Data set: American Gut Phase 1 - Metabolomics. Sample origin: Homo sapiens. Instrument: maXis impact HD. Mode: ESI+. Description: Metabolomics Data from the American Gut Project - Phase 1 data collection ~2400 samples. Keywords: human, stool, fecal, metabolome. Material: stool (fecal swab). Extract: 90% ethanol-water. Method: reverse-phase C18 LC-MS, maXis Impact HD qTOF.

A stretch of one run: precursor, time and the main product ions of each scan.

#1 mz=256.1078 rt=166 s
139.054 9
146.043 9
147.038 5
152.058 9
155.046 7
159.052 7
161.065 13
163.025 6
168.051 6
174.075 7
181.059 6
183.079 35
204.079 6
205.089 11
207.056 9
227.104 7
233.069 6
256.109 100

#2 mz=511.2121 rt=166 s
451.215 12
509.221 100
511.213 53

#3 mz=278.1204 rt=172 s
146.041 33
152.060 13
161.062 23
168.058 41
181.066 24
182.066 13
183.077 33
189.042 14
196.083 11
203.078 15
205.092 13
207.055 17
218.095 14
225.085 15
227.109 24
247.101 23
249.122 19
278.120 100

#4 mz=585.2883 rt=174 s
89.059 1
293.142 2
583.295 16
585.287 100

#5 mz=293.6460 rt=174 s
139.052 10
145.017 21
161.064 21
163.028 17
174.072 6
183.079 14
189.044 33
196.086 15
205.090 12
207.056 26
218.100 17
227.104 19
233.070 45
240.114 8
249.119 27
251.081 41
271.131 100
277.095 30

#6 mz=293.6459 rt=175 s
89.062 9
145.017 40
161.065 19
163.029 20
174.074 13
183.078 13
189.043 36
196.085 8
205.093 9
207.055 16
218.100 20
227.104 9
233.069 40
240.113 12
249.118 33
251.080 41
271.132 100
277.096 36

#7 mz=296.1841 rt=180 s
80.054 13
89.060 91
102.068 38
111.074 8
124.081 23
133.087 100
134.088 6
135.078 5
146.097 6
155.099 8
177.113 52
178.116 8
199.124 8
221.136 10
243.170 4
283.176 5

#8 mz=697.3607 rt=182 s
115.089 1
133.085 5
137.032 2
151.117 1
155.073 3
159.093 1
188.068 1
205.081 2
248.055 1
261.139 1
323.124 2
333.140 1
360.990 2
414.181 2
469.916 2
579.167 1
695.310 2
697.362 100

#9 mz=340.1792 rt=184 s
89.059 4
90.066 1
133.084 2
142.036 1
162.067 1
163.028 1
166.092 1
177.109 1
193.066 1
193.100 1
263.133 1
269.117 1
311.082 1
315.661 1
337.671 1
338.143 1
338.175 3
340.178 100

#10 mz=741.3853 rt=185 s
115.070 3
287.153 2
335.228 2
371.837 2
376.135 2
407.144 2
424.264 2
439.110 2
462.503 2
507.277 2
556.963 2
557.686 2
597.576 2
619.244 2
654.741 2
725.301 2
739.427 4
741.386 100

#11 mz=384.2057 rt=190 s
89.059 9
133.086 6
134.090 1
144.077 5
163.028 1
166.092 6
177.117 2
188.105 3
189.044 1
210.115 1
232.133 2
254.148 2
373.216 2
373.721 2
381.199 1
381.697 6
382.206 4
384.205 100

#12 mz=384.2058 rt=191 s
89.059 5
133.085 6
144.077 4
166.091 7
167.094 1
177.113 3
178.118 1
188.102 4
189.042 1
210.118 2
221.141 1
254.141 2
373.213 2
374.215 1
374.724 1
381.697 8
382.198 3
384.205 100

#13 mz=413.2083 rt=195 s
89.060 36
103.037 4
124.080 6
131.079 4
133.085 26
144.078 8
155.100 11
166.090 5
177.111 10
188.103 7
221.137 5
232.129 4
265.168 4
283.181 5
402.217 5
410.705 7
411.195 14
413.211 100

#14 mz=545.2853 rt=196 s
89.061 34
133.086 34
155.069 8
177.110 15
239.154 12
251.087 8
289.165 7
305.159 8
349.181 9
382.218 7
393.214 15
437.234 7
495.276 8
534.297 15
542.279 18
542.784 31
543.275 21
545.287 100

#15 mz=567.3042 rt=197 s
89.060 20
127.085 4
133.088 9
155.067 5
177.112 6
239.153 4
243.124 4
261.128 4
393.210 4
481.260 6
556.310 10
556.808 19
557.324 6
564.289 34
564.796 34
565.296 12
565.802 5
567.300 100

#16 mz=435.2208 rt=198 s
89.061 12
95.088 4
133.085 8
177.122 4
195.095 4
204.080 5
208.103 4
259.100 4
299.197 6
305.157 5
371.160 5
389.189 4
406.774 5
432.738 6
433.145 4
433.202 7
433.260 4
435.219 100

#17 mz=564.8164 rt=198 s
89.060 100
133.085 70
177.113 50
195.128 18
207.058 28
221.131 29
243.128 18
261.132 18
262.132 19
287.154 57
305.153 19
349.189 53
393.204 18
437.238 24
525.285 28
556.309 77
556.811 75
563.230 22

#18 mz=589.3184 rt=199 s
89.059 9
133.086 9
177.115 4
189.047 3
195.123 3
283.175 3
305.156 9
349.183 3
393.213 3
437.242 5
578.322 8
578.825 13
579.812 2
586.304 16
586.807 21
587.325 6
587.810 5
589.311 100

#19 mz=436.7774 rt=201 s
87.042 19
89.059 100
102.068 14
133.086 91
142.093 11
144.076 30
146.092 16
166.089 39
177.114 93
186.118 12
199.128 36
210.117 42
221.141 51
243.153 20
265.162 12
283.173 19
434.210 12
435.225 28

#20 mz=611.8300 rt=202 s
89.059 24
133.088 22
217.105 9
287.149 6
331.180 5
349.189 6
375.200 5
393.209 5
394.212 5
600.337 21
600.829 17
601.332 10
608.319 23
608.824 30
609.318 8
609.815 5
609.855 5
611.829 100

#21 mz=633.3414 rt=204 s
87.046 4
89.060 18
131.073 4
133.088 10
177.110 3
217.107 3
349.188 4
375.198 4
393.212 3
437.230 3
481.262 3
622.351 26
622.854 19
623.347 7
630.328 34
630.839 22
631.359 11
633.341 100

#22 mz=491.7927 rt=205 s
89.060 55
102.067 10
133.087 100
144.077 22
166.091 13
177.114 55
188.103 43
210.119 33
221.149 12
232.132 22
233.069 10
254.147 18
472.282 11
480.803 11
481.308 9
481.800 10
483.278 46
483.779 22

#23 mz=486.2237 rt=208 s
89.059 7
103.037 6
123.067 5
138.092 15
168.065 13
182.080 18
266.115 5
286.105 6
289.119 11
304.119 9
345.143 41
346.147 9
349.141 100
350.151 10
470.216 5
486.220 27

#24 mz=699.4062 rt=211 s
89.059 100
133.085 93
177.111 40
217.102 14
251.085 16
283.178 15
331.183 15
419.231 17
437.236 22
481.271 18
525.283 19
569.309 17
688.382 56
688.892 31
696.369 50
696.875 43
696.903 43
697.388 27

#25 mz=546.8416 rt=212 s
89.060 100
90.063 9
122.065 9
133.086 97
144.078 13
166.089 22
177.113 43
188.106 14
199.128 13
221.140 19
232.130 15
254.143 10
265.166 10
276.156 12
309.194 9
538.328 10
545.287 53
546.835 13

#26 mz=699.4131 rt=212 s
89.060 77
90.059 13
95.047 13
131.069 13
133.087 100
155.067 17
177.108 43
189.040 13
201.124 18
221.142 17
250.137 12
283.176 17
333.180 13
375.204 14
688.388 26
696.380 14
696.885 44
697.394 16

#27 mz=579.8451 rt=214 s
89.060 64
133.085 74
144.076 38
166.096 15
177.113 96
188.100 37
193.051 17
221.140 19
232.129 30
254.153 18
265.157 22
568.859 25
569.361 24
571.332 99
571.838 39
577.335 21
577.361 27
579.848 100

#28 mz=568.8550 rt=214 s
89.060 30
119.085 4
133.087 19
144.075 7
173.135 5
177.113 20
188.104 9
210.122 4
221.145 10
247.135 4
254.146 6
265.143 6
276.155 5
387.249 15
388.258 5
469.333 11
567.300 100

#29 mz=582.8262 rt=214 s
89.058 11
133.085 17
134.090 6
166.089 8
177.115 10
188.109 7
210.118 6
221.140 10
232.129 6
503.331 9
571.333 21
571.835 12
579.311 10
579.811 8
579.857 14
580.347 12
580.836 8
582.825 100

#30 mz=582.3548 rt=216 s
80.056 8
87.045 9
89.060 58
102.069 9
117.092 9
131.072 11
133.085 100
144.079 6
155.099 17
175.095 6
177.113 64
178.116 8
199.125 19
221.140 22
243.156 20
265.167 15
571.842 8
580.339 5

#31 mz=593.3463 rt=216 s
87.042 11
89.059 100
131.075 12
133.086 88
144.077 22
166.091 25
177.111 68
188.106 15
210.118 34
232.130 26
243.152 13
254.144 13
276.158 13
309.191 12
589.817 10
590.324 18
591.370 18
593.338 14

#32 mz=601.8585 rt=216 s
89.059 68
133.087 61
144.079 32
166.089 14
177.114 24
210.119 22
254.148 11
276.157 12
298.167 13
320.182 12
358.150 11
590.865 25
593.346 51
593.854 41
594.352 17
599.377 18
599.882 18
601.857 100

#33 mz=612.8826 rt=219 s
89.060 59
133.087 100
177.114 47
210.109 12
221.140 48
243.156 20
359.164 19
360.168 13
397.252 17
430.338 20
466.225 14
468.252 51
469.258 18
486.254 17
525.293 13
593.338 23
595.372 13
611.338 65

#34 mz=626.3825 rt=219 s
89.060 16
133.087 28
177.111 10
221.139 10
287.947 4
393.976 4
394.975 5
541.008 8
622.032 6
623.032 100
624.033 32

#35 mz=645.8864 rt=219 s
89.059 34
133.086 44
144.085 12
177.114 29
232.131 10
265.158 9
527.288 8
527.334 11
635.395 15
637.368 41
637.871 33
638.368 9
638.884 14
642.320 13
643.402 20
643.909 18
644.024 13
645.887 100

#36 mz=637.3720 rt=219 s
89.060 100
90.064 14
124.084 11
133.085 58
166.087 7
177.113 36
178.113 7
188.103 7
221.139 12
232.127 15
254.146 12
276.154 9
309.192 8
543.305 9
633.836 11
634.348 14
635.399 13
637.372 9

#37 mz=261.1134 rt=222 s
84.080 6
87.098 6
131.050 10
139.994 6
145.064 7
147.085 6
149.062 45
154.080 9
191.077 6
202.090 7
229.152 6
230.089 6
239.084 6
243.098 9
244.106 7
257.169 9
258.105 9
261.114 100

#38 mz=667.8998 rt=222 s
89.059 28
133.088 84
144.074 18
155.100 18
175.094 18
177.112 100
211.122 15
221.133 17
243.159 17
274.176 18
283.179 21
393.229 15
656.910 31
657.916 15
659.395 36
665.418 29
665.920 30
667.902 64

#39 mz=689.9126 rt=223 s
89.059 37
117.087 16
133.089 18
144.078 14
145.103 10
177.115 23
358.036 14
422.245 11
435.219 11
525.303 12
607.263 13
668.978 11
678.922 21
679.421 11
681.394 25
687.443 26
687.932 20
689.915 100

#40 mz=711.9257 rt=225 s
87.041 22
89.059 60
124.081 32
133.087 100
161.118 14
177.112 70
221.135 24
232.979 16
265.162 13
298.180 22
305.130 16
334.138 22
495.793 15
545.569 18
573.360 16
700.942 14
709.943 21
711.917 51

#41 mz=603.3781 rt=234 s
89.059 10
107.087 5
133.087 13
177.113 10
197.119 7
215.128 100
216.129 8
259.153 10
303.180 9
347.203 5
567.341 13
568.341 4
585.349 26
586.359 6
603.380 17

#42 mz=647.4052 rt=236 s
89.061 9
133.087 7
215.129 100
216.130 17
259.154 13
303.181 12
463.242 5
525.331 4
629.387 14
630.377 5
644.025 5
647.399 20

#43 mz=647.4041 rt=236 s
87.042 5
89.060 8
125.098 5
133.085 13
177.108 8
188.072 5
197.119 5
215.127 100
216.135 7
259.149 8
303.179 21
322.925 4
609.264 5
611.365 8
629.390 7
630.373 5
644.008 7
647.403 19

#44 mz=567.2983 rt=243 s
135.118 15
145.101 10
188.103 7
195.114 8
201.127 7
221.117 8
237.148 10
239.145 7
254.965 8
265.147 8
283.154 18
301.112 7
351.141 8
511.462 7
547.268 8
565.308 15
565.361 11
567.296 100

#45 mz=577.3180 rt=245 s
80.054 5
120.082 4
131.071 4
166.090 6
185.119 5
205.043 4
221.132 6
295.155 5
367.869 5
424.501 5
438.770 4
465.259 6
466.058 4
477.999 4
479.300 4
574.314 6
575.296 6
577.319 100

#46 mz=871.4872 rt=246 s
89.064 9
215.132 11
216.131 11
225.182 8
235.120 7
303.175 11
304.192 9
453.129 8
470.982 7
492.016 8
622.035 8
636.787 7
683.373 8
691.359 8
867.411 9
867.501 8
868.541 10
871.489 100

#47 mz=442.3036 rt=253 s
123.113 7
137.098 8
141.083 7
143.108 100
155.068 8
205.009 7
209.130 7
213.165 7
235.127 6
237.143 7
378.171 9
395.171 7
401.257 7
409.280 7
425.283 35
428.315 8
440.248 8
442.301 12

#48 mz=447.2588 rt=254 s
123.119 8
150.065 7
160.043 7
161.094 10
183.115 8
237.072 12
274.193 6
325.131 6
332.165 7
360.088 6
377.300 7
428.318 28
429.290 7
429.324 8
430.334 10
436.755 8
445.279 10
447.259 100

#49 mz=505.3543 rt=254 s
130.073 8
133.105 14
135.123 7
188.168 7
205.155 10
222.153 9
271.140 11
272.157 11
293.193 9
316.358 8
437.254 8
452.337 9
457.333 10
468.761 8
487.330 10
503.288 19
503.331 29
505.351 100

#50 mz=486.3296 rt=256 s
89.055 8
133.086 6
143.083 5
143.107 100
157.099 6
381.141 5
449.027 4
469.305 28
470.313 6

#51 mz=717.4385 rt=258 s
154.930 6
172.946 6
177.130 5
183.096 6
267.094 8
295.202 6
313.208 10
314.225 9
338.157 6
341.214 18
342.218 7
359.219 100
360.226 30
361.225 8
467.355 5
468.191 5
491.183 6
714.317 6

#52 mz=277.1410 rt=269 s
87.081 8
89.061 7
117.071 14
119.085 8
195.170 10
202.160 9
213.918 13
259.110 5
277.143 100

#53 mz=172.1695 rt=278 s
84.960 8
109.101 9
113.965 7
115.074 9
128.042 9
130.962 8
131.932 8
145.100 8
154.960 5
172.167 100

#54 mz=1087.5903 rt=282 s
129.055 12
179.149 8
195.067 8
205.107 9
213.115 67
231.123 100
232.122 7
234.186 11
235.133 9
255.234 14
341.162 12
359.178 9
377.180 35
377.210 11
378.177 10
692.254 7
873.557 8
986.326 7

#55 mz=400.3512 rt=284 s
115.962 5
398.343 100

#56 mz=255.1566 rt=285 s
83.047 3
97.067 5
163.112 3
171.074 4
175.062 4
181.125 4
185.052 4
185.094 5
187.114 6
199.063 4
206.128 4
221.150 3
224.983 4
230.161 3
231.113 14
234.124 4
240.118 10
255.159 100

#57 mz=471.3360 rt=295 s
171.138 100
172.142 12
453.307 13
471.335 5

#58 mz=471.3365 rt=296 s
133.087 4
171.138 100
172.142 13
453.306 15

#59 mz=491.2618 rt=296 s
133.098 4
145.103 5
171.143 4
189.128 4
454.345 5
471.351 5
488.375 5
489.269 100
489.356 9
491.264 69

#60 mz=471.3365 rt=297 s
171.139 100
172.143 10
453.304 13
454.311 5

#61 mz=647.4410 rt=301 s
89.060 7
133.085 9
171.139 100
172.142 12
177.111 5
507.280 5
629.409 9
630.407 5
647.440 23

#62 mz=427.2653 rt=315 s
254.247 11
285.243 100
286.245 20
365.206 8
408.250 21
427.264 11

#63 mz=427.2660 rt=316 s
216.065 5
254.247 8
255.251 5
285.243 100
286.246 25
365.207 7
408.253 24
427.271 15

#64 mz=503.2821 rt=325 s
109.101 9
110.059 7
119.085 10
145.106 9
199.115 10
201.163 13
241.005 7
257.023 8
325.204 7
339.189 13
349.234 9
353.096 8
435.166 9
440.147 14
458.278 8
472.185 11
482.364 12
503.283 100

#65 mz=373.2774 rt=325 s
91.054 10
119.088 7
135.121 9
161.137 6
195.098 6
211.134 8
226.131 7
235.178 6
243.149 6
245.186 7
268.264 10
319.209 7
337.252 17
348.258 7
355.263 32
356.258 12
371.158 30
371.204 100

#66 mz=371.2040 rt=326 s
94.035 2
101.061 2
107.090 2
125.142 4
129.056 2
137.093 3
141.062 3
189.120 3
220.178 2
227.173 2
251.929 2
269.270 2
308.004 2
315.992 2
347.210 3
355.260 2
362.262 2
371.204 100

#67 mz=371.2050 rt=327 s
95.084 4
107.074 4
121.098 3
161.132 3
185.057 3
222.993 3
247.981 4
258.993 3
276.989 4
283.037 3
313.136 3
329.205 4
336.989 3
337.254 4
346.207 3
349.134 3
369.351 3
371.204 100

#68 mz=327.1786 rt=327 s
77.001 7
91.055 13
104.064 7
109.097 9
115.958 7
133.099 8
146.056 7
156.973 7
159.017 10
235.168 8
245.025 8
268.202 11
272.149 9
289.261 8
293.214 7
324.940 8
325.279 9
327.180 100

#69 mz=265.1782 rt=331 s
85.099 4
177.089 4
195.942 4
221.119 4
263.161 4
265.179 100

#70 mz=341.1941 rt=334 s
77.007 3
83.049 4
108.022 4
132.102 2
161.132 2
199.168 2
217.191 3
227.173 2
230.267 3
237.048 2
241.157 2
299.143 3
323.240 2
325.256 3
337.750 2
339.252 19
341.194 100

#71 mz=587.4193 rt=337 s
89.060 4
133.086 5
199.170 100
200.174 11
569.391 14
570.395 5
587.420 10

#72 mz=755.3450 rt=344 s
143.088 13
199.152 25
309.144 14
453.266 32
513.275 13
515.268 13
575.293 22
633.330 13
635.310 18
663.428 15
693.354 24
695.327 42
735.502 17
751.392 71
752.387 20
752.499 17
753.370 90
755.352 100

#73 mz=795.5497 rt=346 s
97.068 4
133.088 7
155.073 3
173.086 3
175.136 3
200.123 4
206.154 4
309.216 4
452.239 3
668.525 4
675.465 10
693.463 3
694.477 14
695.499 5
705.903 3
715.522 9
793.499 7
795.541 100

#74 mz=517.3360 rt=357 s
121.103 5
133.086 8
173.133 6
199.133 6
203.174 5
215.173 6
260.165 5
263.211 5
439.273 6
441.280 6
457.303 7
468.311 8
468.798 16
469.802 7
470.472 6
514.312 9
515.315 11
517.336 100
